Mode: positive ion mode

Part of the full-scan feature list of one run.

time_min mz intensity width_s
2.66 362.240 2.9e3 2
2.66 218.974 2.8e3 19
2.66 130.017 2.6e3 3
2.67 393.208 1.4e4 2
2.67 466.299 4.1e3 2
2.67 186.036 3.4e3 246
2.67 658.354 2.5e3 3
2.67 392.193 2.5e3 3
2.67 593.908 5.1e3 2
2.67 594.109 4.8e3 2
2.67 593.705 3.1e3 3
2.67 594.310 3.0e3 3
2.67 599.387 2.9e3 2
2.68 494.270 4.1e3 3
2.68 494.019 3.6e3 3
2.68 129.977 3.2e3 5
2.69 336.192 4.7e3 3
2.69 387.158 3.8e3 2
2.69 414.742 2.8e3 3
2.69 377.146 2.8e3 2
2.69 616.299 2.5e3 3
2.69 272.186 1.1e4 1
2.69 605.309 5.0e3 3
2.69 814.916 4.8e3 3
2.69 417.450 4.7e3 2
2.69 556.266 4.6e3 3
2.69 450.505 4.2e3 4
2.69 417.701 3.8e3 2
2.69 409.217 3.7e3 3
2.70 617.361 1.6e4 2
2.70 215.125 1.4e4 5
2.70 450.500 4.6e3 2
2.70 450.248 4.4e3 3
2.70 328.157 4.3e3 2
2.70 627.290 3.4e3 2
2.70 778.135 1.3e4 2
2.70 947.958 3.6e3 3
2.71 758.773 1.6e4 2
2.71 759.171 1.5e4 2
2.71 147.091 1.4e4 4
2.71 777.884 1.4e4 2
2.71 948.459 1.1e4 2
2.71 759.373 9.9e3 2
2.71 948.208 9.6e3 2
2.71 272.936 8.6e3 2
2.71 777.633 7.9e3 2
2.71 541.286 6.7e3 2
2.71 758.572 6.7e3 2
2.71 948.957 6.1e3 2
2.71 330.204 4.2e3 3
2.71 328.901 4.0e3 3
2.71 766.359 4.0e3 2
2.71 957.952 3.0e3 2
2.71 393.758 2.8e3 2
2.71 787.625 2.5e3 2
2.71 787.373 2.5e3 2
2.71 437.866 9.9e3 3
2.71 328.651 4.6e3 2
2.71 766.563 3.8e3 3
2.71 766.761 3.1e3 3
2.71 236.073 3.0e3 2
2.71 441.235 2.7e3 4
2.71 958.197 2.6e3 2
2.71 656.296 2.6e3 2
2.72 749.369 3.3e3 1
2.73 516.308 1.3e4 2
2.73 511.757 8.9e3 2
2.73 511.506 8.8e3 2
2.73 681.672 5.4e3 2
2.73 573.304 3.6e3 2
2.73 640.326 2.8e3 3
2.73 486.585 2.5e3 3
2.73 578.803 1.3e4 2
2.73 257.975 9.5e3 7
2.73 491.931 8.2e3 3
2.73 320.723 4.1e3 3
2.73 737.393 3.9e3 3
2.73 271.913 3.2e3 2
2.73 258.130 2.8e3 3
2.73 504.581 2.5e3 3
2.74 622.798 3.6e3 3
2.74 332.217 3.3e3 2
2.74 478.487 1.1e4 2
2.74 478.233 1.1e4 2
2.74 386.168 3.5e3 2
2.74 218.977 2.6e3 5
2.74 530.307 2.5e3 3
2.75 637.312 6.5e3 2
2.75 430.994 4.7e3 3
2.75 413.883 4.7e3 3
2.75 400.585 4.1e3 2
2.75 394.871 2.8e3 2
2.75 618.556 2.6e3 2
2.75 506.270 2.6e3 3
2.75 437.236 1.2e4 3
2.75 538.781 7.7e3 2
2.75 538.530 6.2e3 2
2.75 431.247 5.2e3 3
2.75 415.253 4.7e3 2
2.76 300.199 1.3e4 3
2.76 278.116 1.2e4 3
2.76 574.322 4.1e3 3
2.76 360.237 4.6e3 3
2.76 657.334 3.5e3 3
2.76 525.662 3.4e3 3
2.77 272.933 9.1e3 5
2.77 525.667 4.4e3 3
2.77 526.067 3.9e3 2
2.77 507.933 3.1e3 2
2.77 381.205 2.5e3 2
2.78 525.868 5.8e3 3
2.78 492.650 4.3e3 3
2.78 657.078 3.4e3 2
2.78 615.556 3.2e3 3
2.78 580.085 2.7e3 2
2.78 397.226 1.4e4 2
2.78 492.449 3.4e3 3
2.78 495.767 3.3e3 2
2.78 416.199 3.1e3 2
2.78 492.849 2.9e3 3
2.78 615.307 2.8e3 3
2.79 248.223 1.4e4 2
2.79 663.886 8.8e3 2
2.79 455.573 3.7e3 3
2.79 583.310 3.1e3 2
2.79 442.927 1.7e4 2
2.79 882.567 6.1e3 3
2.79 481.495 4.6e3 2
2.79 282.903 3.9e3 3
2.79 521.567 3.1e3 2
2.79 294.862 3.0e3 3
2.80 441.787 6.3e3 3
2.80 481.746 5.0e3 3
2.80 328.223 4.9e3 3
2.80 555.367 4.0e3 2
2.80 271.916 3.2e3 8
2.81 462.257 1.0e4 2
2.81 272.936 9.0e3 2
2.81 250.605 3.0e3 2
2.81 447.932 2.6e3 2
2.81 241.995 2.6e3 3
2.82 434.234 3.4e3 2
2.82 505.526 3.1e3 3
2.82 578.304 8.7e3 3
2.82 695.040 3.6e3 2
2.82 433.980 3.6e3 3
2.83 522.283 8.6e3 2
2.83 540.755 2.7e3 2
2.83 481.264 6.9e3 2
2.83 513.301 4.1e3 3
2.83 513.047 3.0e3 3
2.83 218.977 2.7e3 2
2.83 643.833 2.5e3 3
2.84 476.306 1.4e4 2
2.84 498.945 5.0e3 3
2.84 747.909 3.5e3 3
2.84 258.133 2.5e3 4
2.85 257.161 5.5e3 2
2.85 645.315 3.7e3 2
2.86 167.548 3.4e3 35
2.86 218.974 2.9e3 10
2.86 257.975 8.4e3 3
2.86 590.302 4.8e3 2
2.86 433.939 3.2e3 3
2.87 594.614 4.1e3 2
2.87 578.252 3.8e3 2
2.87 554.264 3.7e3 3
2.87 847.899 3.6e3 3
2.87 434.191 3.3e3 2
2.87 236.073 2.9e3 27
2.87 519.301 2.5e3 3
2.87 501.605 1.4e4 2
2.87 625.663 1.0e4 2
2.87 470.250 4.8e3 3
2.87 751.900 4.7e3 3
2.87 552.785 3.6e3 3
2.87 565.314 3.4e3 2
2.87 552.533 3.0e3 2
2.88 523.932 1.3e4 2
2.88 416.229 4.3e3 3
2.88 516.309 4.1e3 3
2.88 393.955 3.8e3 2
2.88 539.785 3.6e3 4
2.88 785.386 2.7e3 3
2.88 514.252 2.5e3 2
2.88 478.986 2.5e3 3
2.88 241.999 2.5e3 5
2.88 479.236 2.5e3 2
2.89 360.187 2.9e3 3
2.89 785.398 2.9e3 3
2.89 154.004 2.7e3 58
2.89 558.315 2.6e3 3
2.89 452.277 4.8e3 3
2.89 577.300 3.7e3 3
2.89 580.827 2.6e3 2
2.90 681.380 5.4e3 3
2.90 577.553 4.4e3 3
2.90 350.163 3.8e3 2
2.91 462.742 4.5e3 3
2.91 282.903 3.9e3 9
2.91 236.070 2.7e3 4
2.91 520.332 7.9e3 2
2.91 525.285 4.2e3 2
2.91 445.259 2.5e3 3
2.92 199.188 4.0e3 110
2.92 423.256 3.7e3 3
2.92 528.548 3.1e3 3
2.92 394.862 7.8e3 3
2.92 602.777 2.6e3 2
2.93 272.933 1.0e4 11
2.93 591.788 8.3e3 3
2.93 583.801 8.0e3 2
2.93 480.492 2.8e3 3
2.93 627.675 1.1e4 3
2.93 471.764 5.3e3 3
2.93 603.997 3.9e3 3
2.93 241.999 2.9e3 5
2.93 480.746 2.8e3 3
2.93 528.798 2.5e3 2
2.93 640.327 2.5e3 4
2.94 564.320 1.6e4 2
2.94 471.508 1.1e4 3
2.94 630.357 3.5e3 2
2.94 532.619 2.6e3 2
2.95 400.240 1.0e4 2
2.95 610.843 5.9e3 2
2.95 448.545 7.0e3 3
2.95 412.877 4.7e3 3
2.95 514.802 4.2e3 3
2.95 671.813 4.1e3 2
2.95 618.817 3.2e3 3
2.95 394.228 3.1e3 3
2.96 239.966 9.9e3 37
2.96 571.331 3.7e3 3
2.96 375.172 3.5e3 3
2.96 578.303 2.6e3 3
2.96 499.893 3.1e3 3
2.96 271.916 3.0e3 4
2.96 375.420 2.6e3 2
2.97 231.907 6.0e3 16
2.97 578.558 3.5e3 3
2.97 564.360 6.1e3 2
2.97 606.843 4.8e3 3
2.97 569.315 2.8e3 2
2.98 276.126 7.3e3 3
2.98 258.130 2.7e3 13
2.98 607.356 2.7e3 3
2.98 215.092 4.4e3 29
2.99 459.229 1.5e4 3
2.99 459.981 3.4e3 3
2.99 374.229 3.0e3 3
2.99 468.968 2.5e3 3
3.00 611.968 8.7e3 3
3.00 437.250 6.3e3 3
3.00 441.296 6.2e3 3
3.00 612.637 4.7e3 2
3.01 183.184 5.7e3 3
3.01 691.329 2.7e3 3
3.01 616.662 2.6e3 2
3.02 318.878 1.1e4 1
3.02 231.908 7.8e3 14
3.02 88.023 7.5e3 1
3.02 280.098 7.5e3 2
3.02 100.112 4.6e3 1
3.02 212.072 2.6e3 1
3.02 239.969 1.0e4 4
3.02 272.936 9.8e3 3
3.02 507.775 8.5e3 3
3.02 617.337 4.8e3 3
3.02 496.279 4.0e3 2
3.02 676.697 3.9e3 3
3.02 282.903 3.8e3 2
3.02 176.554 3.4e3 340
3.02 660.619 2.8e3 2
3.03 508.027 7.7e3 3
3.03 617.591 4.6e3 3
3.03 652.027 4.5e3 2
3.03 256.954 2.9e3 30
3.03 783.851 1.4e4 3
3.03 472.771 6.5e3 3
3.03 535.556 5.5e3 3
3.03 608.386 3.8e3 2
3.04 553.948 4.8e3 2
3.04 536.238 3.9e3 2
3.05 444.218 2.8e3 2
3.05 219.899 2.4e3 3
3.05 646.846 1.5e4 2
3.05 279.092 6.7e3 30
3.05 270.208 2.6e3 2
3.06 241.995 2.6e3 4
3.06 257.979 8.3e3 14
3.06 520.265 5.9e3 2
3.06 457.007 3.2e3 2
3.06 457.263 3.1e3 3
3.06 498.801 2.8e3 2
3.06 301.076 2.7e3 57
3.07 540.041 1.1e4 3
3.07 539.792 9.3e3 3
3.07 719.384 4.3e3 3
3.08 502.774 6.2e3 3
3.08 536.248 3.2e3 3
3.08 609.809 3.1e3 3
3.08 408.212 2.5e3 3
3.08 374.307 2.5e3 1
3.08 627.654 2.6e3 3
3.08 609.553 2.5e3 3
3.09 491.942 4.2e3 3
3.09 427.479 4.0e3 2
3.09 736.869 2.9e3 2
3.09 834.978 6.5e3 3
3.09 569.640 5.3e3 3
3.09 427.731 3.9e3 3
3.09 652.410 2.9e3 2
3.10 145.006 2.6e3 6
3.10 271.916 3.0e3 4
3.11 539.298 1.5e4 2
3.11 808.442 5.3e3 3
3.11 442.759 2.6e3 2
3.11 551.947 3.1e3 3
3.12 497.211 1.0e4 2
3.12 745.312 4.0e3 3
3.12 552.303 5.3e3 2
3.12 451.219 3.4e3 3
3.13 506.519 5.6e3 3
3.13 506.267 5.2e3 3
3.13 422.553 4.1e3 3
3.13 633.321 3.7e3 3
3.13 326.826 3.2e3 2
3.13 489.733 3.1e3 3
3.13 674.686 2.9e3 2
3.13 585.840 2.7e3 3
3.13 218.977 2.6e3 5
3.13 655.888 3.6e3 2
3.15 713.423 1.1e4 2
3.15 357.216 4.6e3 2
3.15 692.870 2.5e3 2
3.15 282.903 3.9e3 4
3.15 724.342 3.7e3 2
3.15 173.080 3.3e3 3
3.15 559.344 3.1e3 3
3.15 216.950 2.7e3 54
3.15 713.686 2.5e3 3
3.16 260.185 1.6e4 2
3.16 229.142 1.0e4 3
3.16 217.107 7.0e3 3
3.16 240.096 2.5e3 3
3.16 572.834 4.7e3 2
3.16 541.243 4.3e3 2
3.16 383.170 3.4e3 3
3.17 358.713 4.4e3 2
3.17 439.699 3.3e3 3
3.17 460.253 3.1e3 3
3.17 274.968 3.1e3 2
3.17 245.914 2.4e3 14
3.19 521.807 3.4e3 2
3.19 505.298 2.7e3 2
3.20 272.933 9.7e3 18
3.20 863.603 2.8e3 3
3.20 838.398 2.5e3 3
3.20 282.903 3.8e3 6
3.20 837.996 3.6e3 3
3.20 486.028 2.7e3 3
3.21 837.795 3.5e3 3
3.21 838.196 3.2e3 2
3.21 188.069 2.8e3 4
3.21 239.966 1.0e4 12
3.22 503.788 5.9e3 3
3.22 503.536 5.7e3 3
3.22 271.114 5.3e3 2
3.22 671.044 2.5e3 3
3.23 231.910 5.3e3 4
3.23 553.674 4.4e3 3
3.23 619.347 4.1e3 2
3.23 553.875 4.5e3 3
3.23 553.473 3.5e3 3
3.23 298.045 2.7e3 4
3.24 691.839 3.2e3 3
3.24 554.078 2.6e3 3
3.25 118.065 5.9e3 3
3.25 645.593 2.8e3 2
3.25 389.025 5.2e3 3
3.25 295.056 3.4e3 3
3.25 285.131 2.9e3 3
3.25 404.990 2.7e3 3
3.26 411.004 1.1e4 3
3.26 367.041 1.0e4 3
3.26 445.086 5.6e3 3
3.26 446.014 4.8e3 3
3.26 487.994 4.7e3 3
3.26 595.962 4.6e3 3
3.26 464.025 4.3e3 3
3.26 197.038 4.2e3 3
3.26 171.057 4.1e3 3
3.26 529.001 3.8e3 3
3.26 321.034 3.8e3 3
3.26 200.036 3.7e3 3
3.26 645.340 2.9e3 3
3.26 198.008 2.6e3 3
3.26 277.045 2.5e3 2
3.26 633.336 8.6e3 3
